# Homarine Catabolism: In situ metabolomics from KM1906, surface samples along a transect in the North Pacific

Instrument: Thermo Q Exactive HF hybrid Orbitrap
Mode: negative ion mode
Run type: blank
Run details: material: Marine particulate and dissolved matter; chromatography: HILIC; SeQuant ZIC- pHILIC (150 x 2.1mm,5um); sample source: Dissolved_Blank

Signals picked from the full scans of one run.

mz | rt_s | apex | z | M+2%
170.027 | 112 | 4.1e5 | - | -
185.118 | 112 | 3.7e5 | - | -
155.107 | 114 | 4.0e5 | - | -
172.957 | 115 | 1.9e6 | - | -
181.991 | 115 | 1.7e6 | 1 | -
129.091 | 117 | 1.2e7 | 1 | -
156.012 | 118 | 2.2e7 | 1 | 4
173.118 | 118 | 4.8e5 | - | -
188.035 | 120 | 1.4e6 | 1 | -
148.070 | 120 | 5.2e5 | - | -
149.076 | 120 | 4.3e5 | - | -
184.007 | 122 | 1.9e6 | 1 | -
243.033 | 122 | 5.0e5 | - | -
171.102 | 124 | 8.3e5 | 1 | -
372.973 | 124 | 7.5e5 | 1 | -
199.007 | 125 | 5.8e7 | 1 | 4
106.040 | 125 | 3.3e6 | 1 | -
83.024 | 125 | 1.0e6 | - | -
107.035 | 125 | 5.9e5 | - | -
109.040 | 125 | 5.9e5 | - | -
132.056 | 125 | 4.9e5 | - | -
91.029 | 125 | 3.7e5 | - | -
135.044 | 126 | 3.6e5 | - | -
165.055 | 127 | 5.9e6 | 1 | -
187.133 | 127 | 4.0e5 | - | -
193.050 | 128 | 3.8e5 | - | -
129.055 | 129 | 5.6e5 | - | -
115.075 | 129 | 4.3e7 | 1 | -
183.102 | 129 | 3.6e6 | 1 | -
171.012 | 129 | 3.8e5 | - | -
106.040 | 131 | 2.1e6 | - | -
164.035 | 131 | 9.1e5 | - | -
109.040 | 131 | 4.9e5 | - | -
83.024 | 132 | 6.6e5 | - | -
91.021 | 133 | 1.3e7 | 1 | 4
184.991 | 133 | 1.0e7 | 1 | 4
61.987 | 133 | 2.3e6 | - | -
74.990 | 133 | 9.1e5 | - | -
92.021 | 133 | 5.9e5 | - | -
93.000 | 133 | 5.2e5 | - | -
